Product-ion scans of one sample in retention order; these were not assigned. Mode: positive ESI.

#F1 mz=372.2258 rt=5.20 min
strong (>30%): 114.1105 117.0697 125.0658 140.1088 142.1302 145.0683 151.1106 235.0816 253.2194 254.2315 254.2601 265.1414 268.2713 269.2697 274.0060 285.1497 310.6974 313.2135 317.1678 332.0833 369.3477 370.3773

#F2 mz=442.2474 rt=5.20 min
strong (>30%): 125.0680 154.1298 166.9831 175.0875 189.0461 193.0927 211.1425 227.1280 229.2414 290.2231 296.1318 320.3015 323.1823 339.0500 342.0984 353.0209 398.1929 407.2226 407.2748 425.2942 439.2188 440.2769

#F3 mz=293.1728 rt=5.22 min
strong (>30%): 160.1356 293.1711
medium (5-30%): 111.1158 112.1187 130.0806 133.0825 158.0933 161.1357 165.9868 171.1154 177.1105 190.0928 191.1480 194.8917 195.0973 211.9876 213.9975 214.0383 221.1275 234.1518 250.1860 280.1610

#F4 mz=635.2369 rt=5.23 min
strong (>30%): 127.0769 236.1844 436.0693 446.0668 449.1067 589.0512 606.7690 633.2764 633.3580 633.4375
medium (5-30%): 199.1460 213.1018 267.1511 293.1563 294.9583 306.0771 333.2097 363.2193 427.2664 456.3731 549.3680 613.3853

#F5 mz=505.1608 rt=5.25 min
strong (>30%): 125.0947 175.1533 192.1177 227.1279 246.0231 256.1740 258.8599 268.2651 273.1863 279.1425 286.2833 304.9431 305.1377 349.0200 365.2095 371.3315 393.3077 425.2654 489.3708 501.7711 503.1986 503.2988

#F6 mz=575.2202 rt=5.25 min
strong (>30%): 173.0761 177.1104 199.1095 227.1283 228.1489 245.1429 282.0428 295.2283 351.1835 353.2153 385.2478 387.2393 398.2352 400.2348 411.2282 429.2679 464.3108 500.1408 555.3534 557.3219 573.2053 573.2996

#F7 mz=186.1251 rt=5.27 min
strong (>30%): 96.0068 113.9723 119.0482 122.0922 128.1082 139.0366 139.9910 141.1117 142.1206 156.1419 156.1599 184.1743
medium (5-30%): 129.0972

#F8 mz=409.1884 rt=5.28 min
strong (>30%): 144.9964 149.1305 157.1563 183.1710 209.1286 214.1401 251.1753 291.6895 293.1801 300.1797 311.1639 341.1970 349.2430 351.2133 353.6829 372.1871 375.2457 389.9243 394.3025 398.7092 407.2021 407.2746

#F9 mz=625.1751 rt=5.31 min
strong (>30%): 111.0801 126.1006 133.1054 199.1712 248.1910 249.1544 283.2171 310.2435 355.1477 357.0856 393.2717 401.2046 416.2354 421.2078 427.2168 453.2576 524.6317 540.3788 567.1318 611.3806 622.3238 622.3585

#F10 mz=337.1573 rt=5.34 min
strong (>30%): 335.2216
medium (5-30%): 101.0218 102.0184 205.8919 217.1502 219.1844 235.1363 266.1175 277.1807 279.2189 280.1541 289.9415 293.1118 309.1695 311.8804 312.2425 321.2458 321.3171 323.1784 324.9160 335.1855 337.1578

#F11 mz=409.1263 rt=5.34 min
strong (>30%): 123.0507 191.0735 198.0857 201.1054 207.1359 209.1141 214.8600 221.1155 243.1657 262.1779 321.1210 323.2249 333.2264 337.0994 347.2152 349.1945 353.2599 356.1911 362.6996 407.1700 407.2430 407.3611

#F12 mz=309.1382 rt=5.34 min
strong (>30%): 144.0727 193.0981 223.0968 288.1483 291.1986 292.2050 298.1487 307.1572 307.1919 307.2232
medium (5-30%): 121.8417 124.0794 151.0738 154.1494 179.0837 207.1438 208.1109 219.0282 231.0769 249.1442 272.8803 306.7736

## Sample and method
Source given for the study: Homo sapiens
MS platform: maXis
Dataset: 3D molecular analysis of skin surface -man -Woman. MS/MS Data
